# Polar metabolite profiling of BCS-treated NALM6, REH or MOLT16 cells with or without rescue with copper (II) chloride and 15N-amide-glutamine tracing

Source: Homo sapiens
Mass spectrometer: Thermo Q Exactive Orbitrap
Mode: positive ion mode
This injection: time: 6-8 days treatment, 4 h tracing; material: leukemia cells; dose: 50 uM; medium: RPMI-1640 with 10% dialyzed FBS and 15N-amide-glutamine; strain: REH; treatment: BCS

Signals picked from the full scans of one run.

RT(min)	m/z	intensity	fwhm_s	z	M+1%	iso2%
9.93	677.077	5.5e5	10	-	-	-
9.93	315.079	3.7e5	12	-	-	-
9.93	214.048	3.3e5	12	-	-	-
9.93	177.033	3.0e5	16	-	-	-
9.93	239.148	2.8e5	573	-	-	-
9.93	126.266	2.5e5	13	-	-	-
9.93	356.085	2.2e5	9	-	-	-
9.93	530.055	2.0e5	17	-	-	-
9.93	72.044	1.9e5	13	-	-	-
9.93	227.183	1.7e5	505	-	-	-
9.93	155.082	1.6e5	33	-	-	-
9.93	433.329	1.3e5	20	-	-	-
9.93	98.060	7.7e4	9	-	-	-
9.96	287.086	9.0e5	19	1	16	-
9.96	454.118	5.8e5	17	1	21	-
9.96	320.072	5.0e5	13	-	-	-
9.96	310.112	4.7e5	35	-	-	-
9.96	155.011	4.3e5	12	-	-	-
9.96	216.087	3.2e5	29	-	-	-
9.96	433.090	1.9e5	17	-	-	-
9.96	871.070	1.5e5	7	-	-	-
9.96	663.452	1.5e5	28	-	-	-
9.96	172.072	1.5e5	29	-	-	-
9.96	398.094	1.3e5	10	-	-	-
9.98	214.071	7.9e5	19	-	-	-
9.98	190.048	7.5e5	13	-	-	-
9.98	166.061	6.1e5	28	-	-	-
9.98	338.083	4.0e5	12	-	-	-
9.98	413.064	2.9e5	13	-	-	-
9.98	177.066	1.9e5	13	-	-	-
9.98	327.007	1.9e5	41	-	-	-
9.98	382.144	1.8e5	23	-	-	-
9.98	198.077	1.8e5	26	-	-	-
9.98	243.060	1.6e5	19	-	-	-
9.98	191.045	1.1e5	10	-	-	-
10.00	180.066	5.6e5	20	-	-	-
10.00	367.015	3.3e5	12	-	-	-
10.00	982.141	3.0e5	16	-	-	-
10.00	279.081	2.8e5	15	-	-	-
10.00	277.054	2.4e5	16	-	-	-
10.00	194.085	1.4e5	16	-	-	-
10.00	123.100	1.2e5	19	-	-	-
10.03	489.115	6.0e5	13	1	31	20
10.03	448.047	5.4e5	16	-	-	-
10.03	602.156	5.1e5	15	-	-	-
10.03	397.068	4.3e5	16	-	-	-
10.03	256.093	3.9e5	29	-	-	-
10.03	953.148	2.0e5	7	-	-	-
10.03	154.050	1.9e5	58	-	-	-
10.03	441.059	1.8e5	15	-	-	-
10.03	227.066	1.6e5	47	-	-	-
10.03	379.058	1.5e5	16	-	-	-
10.03	143.034	1.2e5	15	-	-	-
10.03	245.065	1.2e5	25	-	-	-
10.03	176.962	9.4e4	13	-	-	-
10.05	499.063	6.2e5	17	1	23	-
10.05	407.118	3.2e5	15	-	-	-
10.05	671.074	2.0e5	9	-	-	-
10.05	374.118	1.1e5	13	-	-	-
10.08	341.062	6.5e5	15	-	-	-
10.08	321.053	3.8e5	15	-	-	-
10.08	494.125	2.5e5	12	-	-	-
10.08	238.092	2.3e5	29	-	-	-
10.08	361.134	1.9e5	45	-	-	-
10.08	97.028	1.8e5	9	-	-	-
10.08	680.475	1.7e5	25	-	-	-
10.08	132.102	1.1e5	12	-	-	-
10.08	229.199	1.1e5	12	-	-	-
10.08	216.985	1.0e5	15	-	-	-
10.08	164.085	9.7e4	15	-	-	-
10.10	292.113	4.0e5	44	-	-	-
10.10	277.150	3.4e5	16	-	-	-
10.10	346.069	1.4e5	15	-	-	-
10.10	287.158	8.9e4	9	-	-	-
10.12	302.086	8.2e5	13	-	-	-
10.12	205.082	6.3e5	31	-	-	-
10.12	259.092	3.1e5	17	-	-	-
10.12	792.124	2.0e5	12	-	-	-
10.12	314.052	1.8e5	10	-	-	-
10.12	190.107	1.3e5	9	-	-	-
10.12	252.107	1.3e5	12	-	-	-
10.15	481.119	6.8e5	13	-	-	-
10.15	72.044	6.3e5	10	-	-	-
10.15	74.024	5.2e5	13	-	-	-
10.15	273.119	2.9e5	22	-	-	-
10.15	450.018	2.1e5	15	-	-	-
10.15	259.034	2.1e5	15	-	-	-
10.15	298.044	1.8e5	10	-	-	-
10.15	146.165	1.7e5	19	-	-	-
10.15	270.102	1.5e5	42	-	-	-
10.15	377.118	1.0e5	15	-	-	-
10.17	338.037	7.5e5	15	-	-	-
10.17	166.129	6.8e5	12	-	-	-
10.17	296.063	5.4e5	19	-	-	-
10.17	215.102	5.4e5	16	-	-	-
10.17	391.133	3.0e5	38	-	-	-
10.17	315.058	3.0e5	16	-	-	-
10.17	192.087	2.6e5	45	-	-	-
10.17	169.079	2.4e5	22	-	-	-
10.17	626.109	2.1e5	9	-	-	-
10.20	298.057	1.0e6	20	-	-	-
10.20	631.065	2.3e5	13	-	-	-
10.20	153.066	2.2e5	52	-	-	-
10.20	341.096	2.0e5	22	-	-	-
10.20	632.063	1.9e5	10	-	-	-
10.20	421.334	1.7e5	88	-	-	-
10.20	175.072	1.5e5	17	-	-	-
10.20	137.071	1.3e5	13	-	-	-
10.20	392.118	1.2e5	10	-	-	-
10.20	303.089	1.1e5	12	-	-	-
10.22	74.024	5.6e5	6	-	-	-
10.22	138.055	4.1e5	23	-	-	-
10.22	344.107	3.9e5	32	-	-	-
10.22	447.070	2.8e5	23	-	-	-
10.22	255.008	2.1e5	16	-	-	-
10.22	292.102	1.9e5	39	-	-	-
10.22	461.065	1.7e5	17	-	-	-
10.22	230.113	1.7e5	17	-	-	-
10.22	345.139	1.6e5	15	-	-	-
10.25	429.058	8.4e5	17	-	-	-
10.25	98.984	7.6e5	15	-	-	-
10.25	204.087	7.2e5	16	-	-	-
10.25	305.097	7.0e5	34	-	-	-
10.25	608.089	6.2e5	13	-	-	-
10.25	384.093	5.1e5	16	-	-	-
10.25	265.102	4.1e5	54	-	-	-
10.25	139.052	2.8e5	20	-	-	-
10.25	335.107	2.0e5	26	-	-	-
10.25	85.028	2.0e5	35	-	-	-
10.25	103.039	1.8e5	17	-	-	-
10.25	296.109	1.4e5	15	-	-	-
10.27	166.127	9.4e5	15	-	-	-
10.27	303.081	7.4e5	28	-	-	-
10.27	177.087	5.3e5	29	-	-	-
10.27	200.056	3.4e5	25	-	-	-
10.27	276.118	3.0e5	16	-	-	-
10.27	487.140	2.9e5	23	-	-	-
10.27	223.092	2.5e5	36	-	-	-
10.27	352.099	2.3e5	13	-	-	-
10.27	197.045	1.5e5	19	-	-	-
10.27	489.084	1.5e5	9	-	-	-
10.27	452.102	1.4e5	25	-	-	-
10.27	167.045	1.4e5	23	-	-	-
10.27	436.107	1.4e5	22	-	-	-
10.29	460.073	8.0e5	38	-	-	-
10.29	239.066	7.7e5	35	-	-	-
10.29	277.115	4.6e5	15	-	-	-
10.29	178.071	4.4e5	25	-	-	-
10.29	365.118	3.7e5	33	-	-	-
10.29	103.058	2.0e5	16	-	-	-
10.29	317.096	1.7e5	26	-	-	-
10.29	228.050	1.5e5	15	-	-	-
10.29	380.117	1.4e5	10	-	-	-
10.32	415.079	8.4e5	29	1	28	-
10.32	228.195	6.9e5	509	-	-	-
10.32	356.129	6.3e5	16	-	-	-
10.32	173.056	5.7e5	23	-	-	-
10.32	254.086	5.0e5	15	-	-	-
10.32	360.112	4.5e5	17	-	-	-
10.32	309.092	4.4e5	15	-	-	-
10.32	431.092	4.0e5	20	-	-	-
10.32	385.069	3.8e5	15	-	-	-
10.32	449.103	3.7e5	16	-	-	-
10.32	323.107	3.6e5	15	-	-	-
10.32	757.082	3.4e5	12	-	-	-
10.32	577.089	3.1e5	13	-	-	-
10.32	274.055	2.8e5	22	-	-	-
10.32	433.108	2.5e5	13	-	-	-
10.32	463.119	2.5e5	26	-	-	-
10.32	342.101	2.2e5	9	-	-	-
10.32	176.056	2.0e5	23	-	-	-
10.32	285.093	1.9e5	159	-	-	-
10.32	220.093	1.6e5	10	-	-	-
10.32	423.124	1.6e5	31	-	-	-
10.32	393.113	1.6e5	15	-	-	-
10.32	129.066	1.5e5	39	-	-	-
10.32	215.055	1.5e5	12	-	-	-
10.32	348.070	1.5e5	12	-	-	-
10.32	102.128	1.3e5	52	-	-	-
10.34	319.076	1.0e6	19	-	-	-
10.34	128.034	8.9e5	19	-	-	-
10.34	306.081	8.0e5	20	-	-	-
10.34	156.029	7.7e5	17	-	-	-
10.34	451.119	7.2e5	19	1	23	-
10.34	221.077	7.2e5	41	-	-	-
10.34	203.067	6.9e5	26	-	-	-
10.34	260.076	6.4e5	34	-	-	-
10.34	407.095	6.4e5	12	-	-	-
10.34	365.067	6.0e5	19	-	-	-
10.34	409.088	4.4e5	15	-	-	-
10.34	132.029	4.0e5	13	-	-	-
10.34	235.092	4.0e5	19	-	-	-
10.34	301.065	3.8e5	15	-	-	-
10.34	358.097	3.5e5	23	-	-	-
10.34	400.088	3.1e5	17	-	-	-
10.34	235.056	3.1e5	23	-	-	-
10.34	218.066	2.7e5	25	-	-	-
10.34	386.118	2.3e5	19	-	-	-
10.34	197.056	2.0e5	7	-	-	-
10.34	263.075	1.9e5	32	-	-	-
10.34	127.050	1.7e5	58	-	-	-
10.34	349.134	1.6e5	16	-	-	-
10.34	209.049	1.6e5	13	-	-	-
10.34	118.050	1.6e5	19	-	-	-
10.34	229.082	1.5e5	34	-	-	-
10.34	100.039	1.5e5	7	-	-	-
10.34	194.118	1.5e5	84	-	-	-
10.34	170.118	1.5e5	25	-	-	-
10.34	307.065	1.3e5	26	-	-	-
10.34	387.102	1.1e5	15	-	-	-
10.37	338.118	8.8e5	20	-	-	-
10.37	407.042	8.5e5	7	-	-	-
10.37	171.113	8.3e5	151	-	-	-
10.37	428.082	8.2e5	13	-	-	-
10.37	131.034	7.9e5	22	-	-	-
10.37	251.087	7.6e5	7	-	-	-
10.37	146.045	7.6e5	19	-	-	-
10.37	446.093	6.9e5	13	-	-	-
10.37	308.097	6.8e5	32	-	-	-
10.37	285.071	6.1e5	15	-	-	-
10.37	234.060	5.8e5	16	-	-	-
10.37	264.071	5.8e5	43	-	-	-
10.37	157.013	5.2e5	15	-	-	-
10.37	248.076	4.1e5	34	-	-	-
10.37	491.090	4.0e5	22	-	-	-
10.37	155.045	4.0e5	26	-	-	-
10.37	175.024	3.9e5	12	-	-	-
10.37	352.086	3.8e5	22	-	-	-
10.37	232.042	3.7e5	23	-	-	-
10.37	384.076	3.5e5	9	-	-	-
10.37	215.067	3.5e5	23	-	-	-
10.37	451.049	3.4e5	10	-	-	-
10.37	167.082	2.9e5	209	-	-	-
10.37	289.066	2.9e5	13	-	-	-
10.37	410.072	2.8e5	19	-	-	-
10.37	249.000	2.5e5	10	-	-	-
10.37	371.035	2.5e5	12	-	-	-
10.37	195.077	2.4e5	20	-	-	-
10.37	211.045	2.4e5	10	-	-	-
10.37	366.083	2.3e5	28	-	-	-
10.37	379.097	2.2e5	17	-	-	-
10.37	286.055	2.2e5	26	-	-	-
10.37	216.050	2.1e5	19	-	-	-
10.37	378.102	2.0e5	28	-	-	-
10.37	391.097	2.0e5	26	-	-	-
10.37	156.042	1.9e5	10	-	-	-
10.37	193.034	1.9e5	12	-	-	-
10.37	126.019	1.8e5	16	-	-	-
10.37	469.129	1.8e5	22	-	-	-
10.37	395.091	1.8e5	32	-	-	-
10.37	258.079	1.8e5	39	-	-	-
10.37	405.124	1.8e5	32	-	-	-
10.37	256.030	1.7e5	22	-	-	-
10.37	430.107	1.7e5	16	-	-	-
10.37	419.093	1.7e5	17	-	-	-
10.37	131.118	1.7e5	45	-	-	-
10.37	408.112	1.6e5	60	-	-	-
10.37	130.045	1.5e5	20	-	-	-
10.37	373.086	1.4e5	7	-	-	-
10.37	367.016	1.4e5	13	-	-	-
10.37	245.065	1.3e5	17	-	-	-
10.37	516.113	1.3e5	7	-	-	-
10.39	235.105	7.4e5	22	-	-	-
10.39	324.091	7.3e5	25	-	-	-
10.39	112.039	6.5e5	28	-	-	-
10.39	373.029	6.3e5	13	-	-	-
10.39	307.076	5.9e5	16	-	-	-
10.39	215.016	4.4e5	12	-	-	-
10.39	236.124	4.3e5	19	-	-	-
10.39	344.057	3.9e5	25	-	-	-
10.39	177.066	3.0e5	17	-	-	-
10.39	129.018	3.0e5	17	-	-	-
10.39	433.038	2.9e5	17	-	-	-
10.39	239.139	2.9e5	217	-	-	-
10.39	305.049	2.6e5	19	-	-	-
10.39	279.090	2.5e5	44	-	-	-
10.39	249.071	2.1e5	16	-	-	-
10.39	272.076	2.0e5	23	-	-	-
10.39	144.029	2.0e5	23	-	-	-
10.39	130.055	1.9e5	13	-	-	-
10.39	427.086	1.7e5	13	-	-	-
10.39	383.093	1.6e5	22	-	-	-
10.39	375.089	1.6e5	38	-	-	-
10.39	340.104	1.3e5	50	-	-	-
10.39	380.081	1.2e5	10	-	-	-
10.39	345.042	1.2e5	38	-	-	-
10.39	208.093	1.2e5	10	-	-	-
10.42	300.070	9.0e5	13	1	16	-
10.42	390.063	8.7e5	28	1	13	-
10.42	368.081	7.8e5	29	-	-	-
10.42	332.060	7.6e5	28	-	-	-
10.42	248.123	7.0e5	29	-	-	-
10.42	351.102	6.7e5	23	-	-	-
10.42	187.072	3.6e5	31	-	-	-
10.42	350.049	3.0e5	10	-	-	-
10.42	242.066	2.7e5	25	-	-	-
10.42	188.056	2.7e5	23	-	-	-
10.42	421.108	2.3e5	57	-	-	-
10.42	138.043	2.3e5	10	-	-	-
10.42	310.123	2.2e5	12	-	-	-
10.42	405.112	2.1e5	34	-	-	-
10.42	385.134	2.0e5	7	-	-	-
10.42	364.086	1.7e5	22	-	-	-
10.42	249.119	1.7e5	7	-	-	-
10.42	426.123	1.6e5	20	-	-	-
10.42	345.055	1.5e5	32	-	-	-
10.42	281.097	1.4e5	10	-	-	-
10.42	275.075	1.4e5	29	-	-	-
10.44	331.138	6.6e5	77	-	-	-
10.44	363.053	4.7e5	18	-	-	-
10.44	290.086	4.3e5	23	-	-	-
10.44	258.060	4.2e5	22	-	-	-
10.44	354.102	3.9e5	32	-	-	-
10.44	262.102	3.8e5	31	-	-	-
10.44	97.028	3.5e5	13	-	-	-
10.44	259.055	3.5e5	23	-	-	-
10.44	277.066	3.0e5	15	-	-	-
10.44	338.090	2.5e5	29	-	-	-
10.44	701.085	2.2e5	9	-	-	-
10.44	335.096	2.0e5	34	-	-	-
10.44	186.063	1.9e5	12	-	-	-
10.44	284.096	1.8e5	19	-	-	-
10.44	113.023	1.7e5	28	-	-	-
10.44	143.045	1.7e5	69	-	-	-
10.44	412.108	1.6e5	43	-	-	-
10.44	394.096	1.5e5	37	-	-	-
10.44	193.082	1.3e5	13	-	-	-
10.46	206.066	9.7e5	16	-	-	-
10.46	168.029	8.3e5	15	-	-	-
10.46	247.055	7.0e5	15	-	-	-
10.46	444.079	6.4e5	16	-	-	-
10.46	186.040	4.2e5	15	-	-	-
10.46	141.018	3.0e5	22	-	-	-
10.46	140.034	2.6e5	22	-	-	-
10.46	169.013	2.4e5	10	-	-	-
10.46	272.087	2.1e5	31	-	-	-
10.46	189.197	1.8e5	88	-	-	-
10.46	202.071	1.7e5	55	-	-	-
10.46	182.045	1.7e5	18	-	-	-
10.46	184.080	1.7e5	13	-	-	-
10.46	394.107	1.7e5	6	-	-	-
10.46	282.081	1.4e5	15	-	-	-
10.46	74.060	1.3e5	100	-	-	-
10.46	315.081	1.3e5	26	-	-	-
10.46	198.149	1.2e5	35	-	-	-
10.46	363.102	1.2e5	10	-	-	-
10.49	158.045	6.3e5	16	-	-	-
10.49	350.118	5.7e5	18	-	-	-
10.49	273.071	4.9e5	20	-	-	-
10.49	415.118	3.4e5	20	-	-	-
10.49	353.107	2.3e5	45	-	-	-
10.49	444.379	1.7e5	188	-	-	-
10.49	355.097	1.4e5	26	-	-	-
10.49	297.100	1.4e5	25	-	-	-
10.49	437.103	1.3e5	9	-	-	-
10.49	449.090	1.2e5	13	-	-	-
10.51	411.104	7.8e5	40	-	-	-
10.51	246.985	6.2e5	13	-	-	-
10.51	367.097	6.2e5	65	-	-	-
10.51	607.101	3.0e5	15	-	-	-
10.51	456.080	2.4e5	13	-	-	-
10.51	210.040	1.5e5	9	-	-	-
10.51	449.034	1.5e5	6	-	-	-
10.51	250.055	1.3e5	12	-	-	-
10.51	403.097	1.1e5	7	-	-	-
10.51	134.118	9.4e4	10	-	-	-
10.54	253.008	3.6e5	13	-	-	-
10.54	329.084	2.1e5	16	-	-	-
10.54	218.077	2.0e5	15	-	-	-
10.54	213.016	1.8e5	13	-	-	-
10.54	171.040	1.6e5	25	-	-	-
10.54	333.064	1.0e5	9	-	-	-
10.54	123.100	1.0e5	32	-	-	-
10.56	461.015	1.4e5	13	-	-	-
10.56	410.114	1.2e5	54	-	-	-
10.56	198.186	1.1e5	506	-	-	-
10.56	181.061	8.8e4	27	-	-	-
10.59	485.093	3.0e5	15	-	-	-
10.59	201.051	3.0e5	15	-	-	-
10.59	338.074	2.8e5	7	-	-	-
10.59	475.095	2.4e5	37	-	-	-
10.59	338.050	2.2e5	19	-	-	-
10.59	209.003	1.9e5	31	-	-	-
10.59	394.044	1.4e5	13	-	-	-
10.59	234.077	1.0e5	24	-	-	-
10.61	251.087	8.0e5	10	-	-	-
10.61	484.096	6.9e5	18	-	-	-
10.61	129.066	1.2e5	13	-	-	-
10.61	259.092	1.2e5	12	-	-	-
10.61	330.081	1.0e5	12	-	-	-
10.61	181.090	8.2e4	19	-	-	-
10.63	339.102	9.7e5	56	-	-	-
10.63	220.093	1.2e5	30	-	-	-
10.63	183.040	1.1e5	19	-	-	-
10.63	394.077	1.0e5	87	-	-	-
10.66	243.026	8.3e5	15	-	-	-
10.66	371.128	8.2e5	34	1	13	13
10.66	283.018	6.0e5	13	-	-	-
10.66	333.104	2.7e5	16	-	-	-
10.66	246.060	2.3e5	44	-	-	-
